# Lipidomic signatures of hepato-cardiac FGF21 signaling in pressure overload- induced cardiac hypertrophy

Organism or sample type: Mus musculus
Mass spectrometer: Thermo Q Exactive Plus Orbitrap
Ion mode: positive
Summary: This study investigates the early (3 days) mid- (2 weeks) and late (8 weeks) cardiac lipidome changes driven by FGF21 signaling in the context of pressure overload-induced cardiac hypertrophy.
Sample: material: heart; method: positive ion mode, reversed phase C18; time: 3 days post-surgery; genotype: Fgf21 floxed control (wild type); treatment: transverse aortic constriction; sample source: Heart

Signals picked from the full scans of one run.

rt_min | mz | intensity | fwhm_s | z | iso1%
16.07 | 988.8322 | 6.2e5 | 10 | - | -
16.07 | 880.8338 | 4.5e5 | 12 | - | -
16.07 | 962.7905 | 2.4e5 | 12 | - | -
16.07 | 378.2482 | 2.0e5 | 236 | - | -
16.07 | 348.2377 | 2.0e5 | 212 | - | -
16.07 | 422.2744 | 1.6e5 | 132 | - | -
16.07 | 458.3477 | 1.3e5 | 184 | - | -
16.10 | 883.7743 | 1.5e6 | 6 | - | -
16.10 | 890.7971 | 1.2e6 | 10 | - | -
16.10 | 551.5032 | 1.1e6 | 8 | - | -
16.10 | 318.1905 | 3.4e5 | 17 | - | -
16.10 | 339.2887 | 3.4e5 | 10 | - | -
16.10 | 228.1046 | 3.3e5 | 8 | - | -
16.10 | 258.2789 | 2.5e5 | 222 | - | -
16.10 | 272.1851 | 1.8e5 | 74 | - | -
16.10 | 320.2065 | 1.8e5 | 209 | - | -
16.10 | 176.1390 | 1.8e5 | 29 | - | -
16.13 | 998.8735 | 1.5e6 | 8 | - | -
16.13 | 1010.8803 | 4.8e5 | 14 | - | -
16.13 | 440.3580 | 4.0e5 | 331 | - | -
16.13 | 390.2483 | 2.8e5 | 233 | - | -
16.13 | 474.2849 | 2.7e5 | 328 | - | -
16.13 | 364.2321 | 2.3e5 | 96 | - | -
16.13 | 392.2639 | 2.1e5 | 209 | - | -
16.13 | 402.2484 | 2.0e5 | 208 | - | -
16.13 | 228.1957 | 1.8e5 | 173 | - | -
16.13 | 275.2769 | 1.5e5 | 71 | - | -
16.13 | 195.1377 | 1.4e5 | 14 | - | -
16.17 | 931.7718 | 1.3e6 | 12 | 1 | 74
16.17 | 968.8370 | 9.1e5 | 12 | - | -
16.17 | 1060.9261 | 8.8e5 | 16 | - | -
16.17 | 981.7867 | 5.7e5 | 19 | - | -
16.17 | 938.7919 | 2.9e5 | 15 | 1 | 86
16.17 | 504.3531 | 2.1e5 | 222 | - | -
16.17 | 408.2954 | 1.8e5 | 208 | - | -
16.17 | 478.3376 | 1.2e5 | 170 | - | -
16.20 | 810.7548 | 1.7e6 | 8 | 1 | 56
16.20 | 955.7715 | 1.4e6 | 16 | - | -
16.20 | 888.7790 | 7.2e5 | 23 | - | -
16.20 | 1002.8210 | 6.2e5 | 6 | - | -
16.20 | 1072.9260 | 3.4e5 | 12 | - | -
16.20 | 649.5194 | 1.9e5 | 14 | - | -
16.20 | 448.3268 | 1.9e5 | 185 | - | -
16.20 | 414.3213 | 1.2e5 | 170 | - | -
16.24 | 957.7868 | 1.3e6 | 11 | 1 | 72
16.24 | 1028.8627 | 1.1e6 | 14 | 1 | 78
16.24 | 983.8030 | 8.0e5 | 9 | - | -
16.24 | 344.2427 | 2.3e5 | 211 | - | -
16.24 | 420.2954 | 2.3e5 | 233 | - | -
16.28 | 978.8222 | 1.5e6 | 13 | 1 | 72
16.28 | 914.7971 | 1.4e6 | 9 | - | -
16.28 | 1048.9256 | 1.2e6 | 10 | 1 | 74
16.28 | 858.7919 | 1.2e6 | 10 | 1 | 59
16.28 | 1062.9406 | 9.5e5 | 14 | 1 | 70
16.28 | 1055.8824 | 2.2e5 | 13 | - | -
16.28 | 1054.8783 | 2.0e5 | 14 | - | -
16.28 | 346.2584 | 1.1e5 | 184 | - | -
16.31 | 990.8481 | 1.0e6 | 8 | - | -
16.31 | 563.5398 | 8.2e5 | 8 | - | -
16.31 | 960.8361 | 3.3e5 | 14 | 1 | 68
16.31 | 964.8068 | 3.1e5 | 13 | - | -
16.31 | 374.2894 | 9.1e4 | 19 | - | -
16.35 | 960.8691 | 1.5e6 | 6 | 1 | 80
16.35 | 892.8124 | 1.0e6 | 10 | - | -
16.35 | 396.3317 | 3.1e5 | 262 | - | -
16.35 | 450.3067 | 1.9e5 | 210 | - | -
16.35 | 416.2641 | 1.8e5 | 208 | - | -
16.35 | 462.3424 | 1.6e5 | 78 | - | -
16.35 | 394.3524 | 1.5e5 | 74 | - | -
16.35 | 432.2593 | 1.3e5 | 173 | - | -
16.35 | 476.2850 | 1.3e5 | 17 | - | -
16.35 | 807.5734 | 1.2e5 | 82 | - | -
16.35 | 267.1586 | 1.1e5 | 18 | - | -
16.38 | 866.8179 | 1.4e6 | 6 | - | -
16.38 | 986.8833 | 1.4e6 | 10 | - | -
16.38 | 998.8832 | 1.3e6 | 8 | - | -
16.38 | 908.8644 | 5.3e5 | 19 | - | -
16.38 | 1001.8924 | 4.4e5 | 6 | - | -
16.38 | 988.8897 | 3.7e5 | 8 | - | -
16.38 | 462.3060 | 2.9e5 | 236 | - | -
16.38 | 424.3629 | 2.4e5 | 97 | - | -
16.38 | 330.3362 | 2.4e5 | 153 | - | -
16.38 | 318.3152 | 2.3e5 | 224 | - | -
16.38 | 362.2167 | 2.1e5 | 199 | - | -
16.38 | 496.4207 | 1.8e5 | 67 | - | -
16.38 | 692.5231 | 1.7e5 | 27 | - | -
16.38 | 182.1902 | 1.6e5 | 69 | - | -
16.38 | 446.2748 | 1.6e5 | 210 | - | -
16.38 | 211.1328 | 1.3e5 | 163 | - | -
16.38 | 358.2220 | 1.1e5 | 31 | - | -
16.41 | 884.8071 | 1.5e6 | 6 | 1 | 55
16.41 | 970.8553 | 8.9e5 | 8 | - | -
16.41 | 959.8032 | 7.3e5 | 17 | - | -
16.41 | 605.5512 | 7.0e5 | 8 | - | -
16.41 | 575.5032 | 6.6e5 | 10 | - | -
16.41 | 388.2691 | 3.8e5 | 188 | - | -
16.41 | 460.2905 | 1.9e5 | 167 | - | -
16.41 | 400.2692 | 1.9e5 | 203 | - | -
16.41 | 464.3221 | 1.9e5 | 237 | - | -
16.41 | 430.2799 | 1.9e5 | 210 | - | -
16.41 | 512.4161 | 1.3e5 | 172 | - | -
16.41 | 792.5531 | 1.1e5 | 10 | - | -
16.41 | 432.3320 | 1.1e5 | 160 | - | -
16.45 | 1020.8947 | 1.6e6 | 10 | 1 | 73
16.45 | 1048.9261 | 1.2e6 | 9 | - | -
16.45 | 1030.8787 | 1.1e6 | 8 | 1 | 69
16.45 | 1038.9413 | 1.0e6 | 13 | 1 | 83
16.45 | 1063.9448 | 7.8e5 | 10 | 1 | 106
16.45 | 1075.9454 | 3.2e5 | 17 | - | -
16.45 | 1009.8186 | 2.2e5 | 12 | - | -
16.45 | 638.6563 | 1.3e5 | 167 | - | -
16.48 | 1050.9412 | 8.8e5 | 13 | 1 | 77
16.48 | 985.8184 | 3.7e5 | 9 | - | -
16.48 | 434.3111 | 2.0e5 | 224 | - | -
16.48 | 164.1434 | 1.4e5 | 103 | - | -
16.48 | 666.6877 | 9.2e4 | 150 | - | -
16.52 | 838.7863 | 1.5e6 | 9 | - | -
16.52 | 891.8003 | 4.7e5 | 11 | - | -
16.52 | 1056.8947 | 2.1e5 | 23 | 1 | 64
16.52 | 652.6719 | 1.5e5 | 182 | - | -
16.52 | 342.2270 | 1.2e5 | 185 | - | -
16.55 | 992.8637 | 1.2e6 | 9 | - | -
16.55 | 239.2244 | 1.8e5 | 15 | - | -
16.55 | 184.1808 | 8.9e4 | 92 | - | -
16.55 | 176.1392 | 8.5e4 | 30 | - | -
16.55 | 246.2426 | 8.1e4 | 168 | - | -
16.59 | 591.5716 | 4.2e5 | 15 | - | -
16.59 | 458.4204 | 8.5e4 | 144 | - | -
16.62 | 962.8534 | 1.7e6 | 8 | 1 | 66
16.62 | 909.7882 | 1.4e6 | 8 | - | -
16.62 | 603.5346 | 1.3e6 | 8 | 1 | 39
16.62 | 936.8095 | 1.3e6 | 8 | 1 | 43
16.62 | 577.5186 | 1.3e6 | 8 | 1 | 38
16.62 | 894.8491 | 1.1e6 | 6 | 1 | 71
16.62 | 912.8368 | 8.7e5 | 11 | 1 | 64
16.62 | 988.8993 | 8.1e5 | 11 | - | -
16.62 | 374.2534 | 3.8e5 | 209 | - | -
16.62 | 476.3218 | 2.9e5 | 220 | - | -
16.62 | 394.2797 | 2.1e5 | 206 | - | -
16.62 | 434.2747 | 1.8e5 | 294 | - | -
16.62 | 590.4266 | 1.7e5 | 182 | - | -
16.62 | 490.3012 | 1.2e5 | 177 | - | -
16.62 | 384.2743 | 1.1e5 | 150 | - | -
16.62 | 508.3483 | 1.0e5 | 153 | - | -
16.66 | 982.8540 | 1.2e6 | 11 | - | -
16.66 | 961.8193 | 8.5e5 | 8 | 1 | 85
16.66 | 987.8339 | 3.0e5 | 15 | 1 | 76
16.66 | 448.2904 | 2.4e5 | 246 | - | -
16.66 | 504.3162 | 1.2e5 | 145 | - | -
16.66 | 374.2165 | 7.8e4 | 13 | - | -
16.66 | 400.3416 | 7.5e4 | 19 | - | -
16.69 | 1032.8947 | 1.4e6 | 8 | 1 | 73
16.69 | 1048.9265 | 8.4e5 | 6 | - | -
16.69 | 1076.9577 | 5.8e5 | 17 | 1 | 68
16.69 | 1090.9734 | 4.3e5 | 13 | 1 | 86
16.69 | 1011.8352 | 2.1e5 | 13 | - | -
16.69 | 1058.9101 | 1.7e5 | 19 | - | -
16.73 | 1050.9418 | 1.1e6 | 9 | 1 | 68
16.73 | 1022.9106 | 1.0e6 | 9 | - | -
16.73 | 1064.9575 | 6.4e5 | 9 | 1 | 82
16.73 | 436.2909 | 8.1e4 | 136 | - | -
16.73 | 708.5120 | 8.0e4 | 82 | - | -
16.76 | 888.8385 | 1.7e6 | 6 | 1 | 59
16.76 | 563.5401 | 1.7e6 | 11 | - | -
16.76 | 866.8177 | 9.0e5 | 6 | 1 | 56
16.76 | 304.2113 | 7.4e4 | 8 | - | -
16.80 | 990.8850 | 1.7e6 | 10 | 1 | 75
16.80 | 914.8545 | 7.3e5 | 10 | 1 | 69
16.80 | 996.8955 | 4.2e5 | 14 | - | -
16.80 | 810.6011 | 6.7e4 | 20 | - | -
16.83 | 939.8581 | 9.2e5 | 6 | - | -
16.83 | 1020.8958 | 4.8e5 | 6 | - | -
16.83 | 1034.9464 | 4.0e5 | 10 | 1 | 74
16.83 | 388.3053 | 7.3e4 | 10 | - | -
16.87 | 1054.9736 | 1.5e6 | 10 | 1 | 77
16.87 | 959.8617 | 1.4e6 | 7 | 1 | 37
16.87 | 1068.9892 | 1.2e6 | 8 | 1 | 80
16.87 | 937.8197 | 8.7e5 | 7 | - | -
16.87 | 990.8555 | 3.9e5 | 9 | 1 | 35
16.87 | 476.2855 | 8.8e4 | 138 | - | -
16.87 | 506.3688 | 6.9e4 | 9 | - | -
16.90 | 990.9420 | 1.6e6 | 6 | 1 | 66
16.90 | 1010.9104 | 1.1e6 | 14 | 1 | 80
16.90 | 922.8806 | 9.7e5 | 7 | - | -
16.90 | 963.8354 | 7.0e5 | 7 | 1 | 78
16.90 | 992.8983 | 4.9e5 | 11 | 1 | 78
16.90 | 1060.9264 | 2.1e5 | 16 | 1 | 83
16.90 | 1081.9932 | 1.6e5 | 10 | - | -
16.90 | 212.2120 | 8.5e4 | 70 | - | -
16.90 | 428.3368 | 7.6e4 | 11 | - | -
16.90 | 452.3216 | 6.9e4 | 8 | - | -
16.92 | 966.8827 | 1.1e6 | 9 | 1 | 64
16.92 | 940.8693 | 6.6e5 | 12 | 1 | 62
16.92 | 1008.9301 | 2.9e5 | 15 | - | -
16.92 | 1024.9620 | 1.2e5 | 9 | - | -
16.92 | 187.1441 | 7.2e4 | 133 | - | -
16.92 | 288.1801 | 7.2e4 | 24 | - | -
16.94 | 1034.9112 | 8.5e5 | 5 | 1 | 80
16.94 | 982.9153 | 1.8e5 | 23 | - | -
16.94 | 1104.9890 | 1.7e5 | 18 | 1 | 84
